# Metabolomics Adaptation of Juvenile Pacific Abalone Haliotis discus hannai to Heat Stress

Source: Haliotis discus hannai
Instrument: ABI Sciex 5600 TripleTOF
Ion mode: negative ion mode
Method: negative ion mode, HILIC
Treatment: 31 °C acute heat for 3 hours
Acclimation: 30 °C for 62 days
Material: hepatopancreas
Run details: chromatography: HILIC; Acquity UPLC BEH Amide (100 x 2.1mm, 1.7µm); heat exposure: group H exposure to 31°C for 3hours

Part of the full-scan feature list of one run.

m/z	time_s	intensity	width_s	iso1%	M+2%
141.022	4	1.6e3	2	-	-
98.959	5	1.5e3	8	-	-
249.986	5	1.7e3	3	-	-
214.155	6	1.6e3	2	-	-
214.174	6	1.5e3	4	-	-
297.060	8	1.6e3	2	-	-
281.259	9	3.5e3	2	-	-
224.093	10	2.4e3	4	-	-
221.164	11	1.7e3	6	-	-
214.153	13	1.7e3	9	-	-
313.182	13	1.8e3	3	-	-
221.162	16	1.7e3	9	-	-
224.093	16	2.5e3	15	-	-
263.001	17	3.1e3	5	-	-
167.001	18	1.7e3	20	-	-
489.328	18	1.3e3	5	-	-
477.889	19	2.1e3	2	-	-
197.002	19	2.0e3	4	17	-
426.921	19	1.7e3	2	-	-
427.920	19	1.7e3	2	-	-
479.882	19	1.7e3	2	-	-
313.892	19	9.1e3	2	-	-
314.889	19	7.0e3	3	-	-
296.100	19	3.5e3	2	-	-
141.025	21	3.4e3	3	-	-
317.044	21	2.0e3	3	-	-
548.830	22	1.3e4	2	-	-
550.827	22	1.1e4	2	-	-
274.910	22	8.7e3	3	-	-
152.043	22	4.0e3	4	-	-
809.567	22	3.5e3	2	-	-
793.571	22	3.2e3	3	-	-
421.246	23	1.4e4	2	-	-
66.013	23	9.7e3	4	-	-
409.298	23	7.0e3	3	-	-
798.606	23	5.9e3	2	-	-
817.570	23	4.7e3	3	-	-
823.617	23	3.7e3	3	-	-
819.581	23	2.3e3	3	-	-
553.310	23	2.1e3	4	-	-
843.583	23	1.6e3	4	-	-
767.554	23	1.3e3	3	-	-
479.306	23	1.5e4	3	26	-
465.327	23	1.4e4	4	-	-
215.013	23	1.3e4	4	-	-
555.326	23	1.1e4	3	37	-
385.188	23	1.1e4	3	-	-
395.280	23	1.0e4	3	-	-
410.921	23	9.5e3	9	-	-
489.312	23	9.1e3	2	-	-
541.347	23	7.8e3	3	-	-
657.402	23	4.4e3	3	-	-
811.584	23	2.7e3	4	-	-
138.977	23	1.6e3	7	-	-
367.250	24	9.7e3	3	-	-
386.186	24	9.0e3	5	-	-
372.839	24	5.6e3	3	-	-
246.090	24	5.5e3	3	-	-
335.205	24	5.0e3	4	-	-
181.059	24	3.5e3	3	-	-
188.056	24	2.3e3	3	-	-
833.563	24	2.0e3	5	-	-
261.017	25	1.2e4	2	-	-
813.598	25	9.7e3	3	-	-
450.797	25	8.8e3	3	-	-
290.030	25	6.5e3	3	-	-
543.363	25	6.4e3	3	-	-
484.959	25	6.0e3	6	27	-
182.018	25	5.6e3	3	-	-
839.613	25	4.6e3	3	-	-
365.885	25	3.9e3	3	-	-
337.050	25	3.1e3	3	-	-
841.626	25	2.5e3	3	-	-
417.230	25	1.2e4	3	-	-
424.198	25	1.0e4	2	-	-
455.300	25	9.7e3	3	21	-
359.058	25	8.4e3	3	20	-
140.059	25	7.6e3	2	-	-
558.342	25	3.4e3	4	-	-
495.307	25	3.0e3	6	-	-
278.042	25	2.0e3	5	-	-
198.848	25	1.6e3	3	-	-
233.035	26	9.9e3	2	-	-
359.162	26	9.2e3	3	-	-
463.128	26	7.8e3	3	-	-
485.111	26	6.7e3	4	-	-
407.208	26	5.7e3	3	-	-
158.919	26	4.5e3	9	-	-
481.322	26	3.9e3	5	-	-
572.327	26	3.4e3	4	-	-
396.164	26	3.3e3	3	-	-
477.147	26	3.0e3	5	-	-
505.089	26	2.9e3	5	-	-
375.174	26	2.6e3	3	-	-
580.331	26	2.5e3	3	-	-
411.923	26	2.0e3	8	-	-
364.048	26	1.6e3	6	-	-
281.154	27	1.6e4	3	-	-
254.026	27	1.3e4	4	-	-
570.799	27	8.9e3	2	-	-
